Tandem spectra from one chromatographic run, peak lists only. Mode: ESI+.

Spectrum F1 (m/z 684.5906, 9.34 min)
269.719 / 145
337.107 / 97
365.135 / 183
366.135 / 178
371.241 / 81
655.991 / 244
656.494 / 178
659.484 / 135
681.002 / 990
681.507 / 1000
682.002 / 916
682.511 / 214
682.562 / 224
683.015 / 127

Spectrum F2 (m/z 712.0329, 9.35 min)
337.111 / 140
365.134 / 685
366.138 / 630
367.143 / 302
368.147 / 243
607.432 / 123
669.464 / 1000
669.966 / 587
670.473 / 302
670.978 / 213
677.452 / 226
677.947 / 145
709.323 / 166
709.598 / 183

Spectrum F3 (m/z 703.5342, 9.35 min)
163.073 / 24
173.157 / 39
309.278 / 164
310.282 / 33
311.665 / 26
365.135 / 1000
366.143 / 130
427.310 / 29
658.505 / 24
669.466 / 359
669.967 / 195
670.467 / 153
670.959 / 37
701.521 / 34

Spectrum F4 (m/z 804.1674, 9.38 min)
115.111 / 549
117.091 / 268
173.152 / 1000
175.130 / 237
231.195 / 420
233.175 / 344
269.718 / 278
289.238 / 297
669.472 / 246
669.963 / 274
801.107 / 603
801.600 / 864
802.105 / 605
802.602 / 334

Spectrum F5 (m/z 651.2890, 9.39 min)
115.110 / 56
117.091 / 25
173.153 / 101
174.155 / 29
175.133 / 38
231.195 / 79
233.173 / 24
269.717 / 47
298.742 / 62
337.104 / 1000
338.107 / 254
339.107 / 72
405.314 / 27
649.486 / 59

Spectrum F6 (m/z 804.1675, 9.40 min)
115.111 / 493
117.089 / 344
173.154 / 885
174.157 / 166
175.134 / 141
231.195 / 342
233.170 / 233
283.263 / 123
327.759 / 147
670.468 / 133
801.099 / 1000
801.605 / 908
802.103 / 405
802.608 / 180

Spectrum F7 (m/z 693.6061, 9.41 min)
115.109 / 449
117.090 / 323
173.153 / 1000
255.238 / 583
328.267 / 402
337.104 / 315
353.070 / 299
381.110 / 425
669.966 / 378
685.007 / 630
685.515 / 858
690.510 / 520
690.610 / 449
691.518 / 654

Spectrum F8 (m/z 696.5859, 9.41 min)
115.111 / 71
117.090 / 155
173.154 / 106
231.191 / 73
233.175 / 127
381.114 / 125
685.006 / 84
685.520 / 80
686.007 / 76
687.499 / 82
693.530 / 605
694.034 / 1000
694.532 / 482
695.029 / 183

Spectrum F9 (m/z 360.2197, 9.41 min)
103.877 / 19
105.033 / 246
106.036 / 33
107.967 / 66
129.988 / 21
163.075 / 1000
164.078 / 125
242.076 / 17
295.232 / 17

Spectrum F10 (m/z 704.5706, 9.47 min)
115.108 / 18
227.203 / 22
231.199 / 20
269.245 / 20
309.279 / 79
310.284 / 27
343.154 / 20
365.136 / 1000
366.138 / 163
607.377 / 17
669.476 / 21
702.522 / 16
702.620 / 52
702.982 / 21

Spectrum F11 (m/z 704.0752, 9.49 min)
115.111 / 31
173.153 / 55
283.259 / 43
309.276 / 100
311.288 / 25
365.136 / 1000
366.137 / 169
367.139 / 28
699.984 / 48
700.496 / 100
700.984 / 43
701.517 / 37
702.530 / 35
704.079 / 35

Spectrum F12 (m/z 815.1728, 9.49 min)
115.111 / 61
117.092 / 23
173.152 / 98
231.195 / 53
311.215 / 21
369.268 / 20
429.285 / 21
485.338 / 24
811.125 / 62
811.614 / 46
812.093 / 965
812.595 / 1000
813.095 / 495
813.596 / 238

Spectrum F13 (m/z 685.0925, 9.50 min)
115.111 / 336
117.091 / 260
173.153 / 1000
231.196 / 477
233.175 / 228
269.719 / 447
270.220 / 198
289.236 / 210
298.741 / 451
299.245 / 183
327.761 / 235
330.240 / 168
347.278 / 148
356.782 / 178

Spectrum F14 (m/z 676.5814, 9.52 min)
115.109 / 27
117.091 / 37
173.154 / 70
174.159 / 22
175.132 / 24
231.193 / 47
233.177 / 21
283.261 / 38
289.242 / 19
291.214 / 22
337.105 / 528
338.106 / 74
365.136 / 1000
366.140 / 212

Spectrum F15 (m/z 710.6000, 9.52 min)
117.089 / 70
173.153 / 85
337.101 / 54
365.136 / 1000
366.138 / 377
699.538 / 39
706.471 / 45
706.976 / 144
707.472 / 106
707.548 / 406
707.972 / 65
708.050 / 487
708.546 / 324
709.050 / 127

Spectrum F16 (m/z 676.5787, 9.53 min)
115.109 / 56
117.091 / 35
173.154 / 110
174.158 / 33
175.131 / 34
231.195 / 44
233.174 / 32
283.263 / 28
289.240 / 30
291.218 / 27
337.104 / 473
338.107 / 80
365.135 / 1000
366.139 / 190

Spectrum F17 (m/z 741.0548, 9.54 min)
117.093 / 84
181.098 / 84
250.053 / 95
268.164 / 98
309.270 / 123
698.485 / 1000
698.990 / 502
699.490 / 260
699.988 / 193
706.468 / 140
733.905 / 95
738.523 / 105
739.144 / 109
741.058 / 140

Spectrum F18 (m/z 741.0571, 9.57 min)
117.090 / 123
231.198 / 111
233.177 / 123
270.252 / 100
289.245 / 73
698.484 / 1000
698.981 / 607
699.491 / 185
699.990 / 73
707.468 / 117
709.476 / 82
737.492 / 76
739.223 / 97
739.527 / 94

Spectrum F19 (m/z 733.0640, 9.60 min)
140.160 / 104
173.150 / 100
223.071 / 89
226.948 / 131
255.236 / 220
277.927 / 96
309.280 / 143
337.100 / 108
365.137 / 120
598.949 / 93
698.488 / 892
698.989 / 1000
699.489 / 432
699.992 / 158

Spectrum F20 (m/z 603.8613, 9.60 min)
115.112 / 521
117.091 / 469
173.154 / 281
233.174 / 469
269.722 / 352
298.738 / 260
365.136 / 1000
366.138 / 464
598.122 / 454
598.455 / 275
598.794 / 271
599.771 / 816
600.106 / 428
600.435 / 260

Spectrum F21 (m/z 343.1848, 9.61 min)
105.034 / 255
107.967 / 63
127.078 / 58
162.930 / 52
163.049 / 60
163.074 / 1000
164.078 / 218
175.028 / 50
221.116 / 63
252.881 / 50
257.106 / 60
257.141 / 55
261.106 / 58
341.263 / 52

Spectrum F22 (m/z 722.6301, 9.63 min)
115.110 / 773
117.093 / 698
173.151 / 603
175.131 / 962
185.134 / 830
233.168 / 679
283.263 / 962
307.266 / 603
337.100 / 566
381.106 / 1000
714.526 / 830
719.616 / 622
720.542 / 830
720.635 / 679

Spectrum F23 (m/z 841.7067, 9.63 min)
115.110 / 206
117.090 / 162
173.152 / 159
174.158 / 129
176.127 / 118
231.194 / 222
233.173 / 142
349.256 / 118
371.245 / 110
830.122 / 99
838.633 / 1000
839.137 / 972
839.640 / 748
840.138 / 274

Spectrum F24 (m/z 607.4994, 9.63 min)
173.155 / 234
270.219 / 208
590.545 / 167
591.554 / 202
598.458 / 346
599.771 / 253
600.104 / 385
600.439 / 385
601.755 / 160
603.800 / 189
604.796 / 240
605.443 / 1000
605.508 / 295
605.782 / 644

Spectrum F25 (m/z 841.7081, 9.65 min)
115.112 / 74
117.089 / 114
173.153 / 243
175.133 / 143
227.202 / 59
231.195 / 110
299.239 / 55
371.236 / 64
445.354 / 59
830.628 / 53
838.634 / 996
839.135 / 1000
839.643 / 711
840.139 / 296

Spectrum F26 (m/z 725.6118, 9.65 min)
115.112 / 107
117.093 / 47
173.154 / 152
175.131 / 50
381.107 / 54
714.029 / 65
716.515 / 41
717.518 / 54
721.553 / 44
722.550 / 703
723.054 / 1000
723.554 / 435
723.868 / 48
724.062 / 104

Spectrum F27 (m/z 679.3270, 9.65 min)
115.110 / 25
175.125 / 22
283.262 / 46
298.741 / 21
337.104 / 506
338.109 / 141
340.110 / 24
365.135 / 1000
366.139 / 311
367.138 / 56
368.147 / 25
607.403 / 23
676.609 / 26
677.606 / 21

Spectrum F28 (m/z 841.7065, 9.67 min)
115.114 / 74
117.089 / 72
145.122 / 51
173.153 / 215
174.139 / 45
185.130 / 53
231.196 / 58
337.112 / 37
831.102 / 37
838.632 / 862
838.984 / 41
839.134 / 1000
839.640 / 545
840.133 / 253

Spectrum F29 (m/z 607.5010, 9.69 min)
117.090 / 258
173.152 / 365
243.176 / 222
365.135 / 240
598.467 / 253
599.130 / 267
599.776 / 480
600.106 / 622
600.438 / 302
604.121 / 298
604.805 / 289
605.448 / 956
605.510 / 311
605.783 / 1000

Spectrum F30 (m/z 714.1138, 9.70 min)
115.111 / 269
117.090 / 281
173.152 / 1000
174.161 / 169
231.196 / 372
232.199 / 161
233.173 / 351
241.192 / 186
269.723 / 442
301.219 / 174
327.762 / 240
368.142 / 207
712.003 / 240
712.554 / 260

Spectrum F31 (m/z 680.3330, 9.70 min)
117.093 / 30
231.198 / 23
233.175 / 30
272.210 / 20
273.205 / 20
283.267 / 20
291.210 / 26
337.104 / 525
338.107 / 112
365.135 / 1000
366.139 / 245
367.140 / 60
368.141 / 21
505.366 / 20

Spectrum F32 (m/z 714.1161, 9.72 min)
115.110 / 276
117.091 / 177
173.153 / 1000
231.193 / 640
232.196 / 209
233.173 / 191
269.721 / 445
298.739 / 445
328.265 / 237
330.234 / 315
330.736 / 254
347.282 / 223
356.780 / 173
385.803 / 194

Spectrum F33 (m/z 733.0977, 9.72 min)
115.112 / 321
173.152 / 254
231.202 / 276
306.091 / 209
309.286 / 254
334.871 / 239
724.506 / 283
728.003 / 239
729.011 / 634
729.509 / 1000
730.015 / 380
730.518 / 313
730.672 / 269
731.543 / 403

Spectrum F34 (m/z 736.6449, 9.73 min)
115.111 / 288
173.149 / 269
231.191 / 321
233.172 / 212
365.133 / 244
733.013 / 756
733.515 / 1000
733.818 / 199
733.867 / 186
734.013 / 743
734.235 / 186
734.531 / 500
734.662 / 218
735.013 / 192

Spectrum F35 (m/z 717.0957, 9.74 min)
115.111 / 334
117.090 / 257
173.154 / 456
174.153 / 115
175.132 / 157
231.194 / 411
233.173 / 163
298.740 / 167
330.240 / 120
356.781 / 170
714.036 / 1000
714.541 / 770
715.042 / 308
715.544 / 202

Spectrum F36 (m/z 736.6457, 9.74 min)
115.110 / 121
117.090 / 209
173.153 / 419
243.110 / 126
365.137 / 130
670.998 / 126
725.497 / 140
728.557 / 177
732.667 / 144
733.015 / 1000
733.518 / 926
734.015 / 665
734.514 / 298
735.011 / 177

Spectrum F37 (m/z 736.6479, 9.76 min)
101.097 / 93
117.088 / 97
173.154 / 83
231.195 / 81
233.172 / 114
337.099 / 116
714.035 / 83
728.543 / 85
733.017 / 470
733.516 / 1000
733.880 / 81
734.018 / 977
734.510 / 433
734.966 / 101

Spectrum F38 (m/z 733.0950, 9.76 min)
115.109 / 433
173.153 / 156
175.139 / 161
297.282 / 147
309.273 / 174
617.405 / 147
728.533 / 125
729.012 / 1000
729.513 / 442
730.014 / 237
730.071 / 179
730.530 / 134
730.667 / 152
731.371 / 125

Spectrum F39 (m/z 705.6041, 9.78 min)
115.109 / 32
117.092 / 69
164.076 / 44
173.153 / 114
231.192 / 95
233.170 / 39
269.248 / 50
344.157 / 32
349.254 / 36
365.135 / 1000
366.137 / 240
405.330 / 40
407.305 / 51
702.509 / 40

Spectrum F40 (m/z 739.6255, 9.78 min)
173.154 / 159
175.130 / 108
297.279 / 123
655.144 / 105
714.032 / 117
735.506 / 120
735.999 / 392
736.495 / 479
736.566 / 889
737.004 / 186
737.069 / 1000
737.473 / 162
737.565 / 817
738.071 / 231

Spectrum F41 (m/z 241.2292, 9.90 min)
109.970 / 600
114.971 / 444
123.114 / 578
140.143 / 956
192.982 / 467
198.939 / 489
200.880 / 489
204.057 / 511
210.922 / 622
213.009 / 489
218.949 / 644
222.915 / 1000
239.072 / 467
239.100 / 511

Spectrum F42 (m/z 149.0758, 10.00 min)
89.941 / 149
96.959 / 123
97.970 / 149
105.034 / 1000
105.977 / 149
113.964 / 104
115.971 / 182
124.015 / 130
124.966 / 162
128.952 / 149
130.009 / 149
132.006 / 227
146.963 / 123
147.042 / 130

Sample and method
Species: Homo sapiens
MS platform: maXis
Material: skin swab
Title: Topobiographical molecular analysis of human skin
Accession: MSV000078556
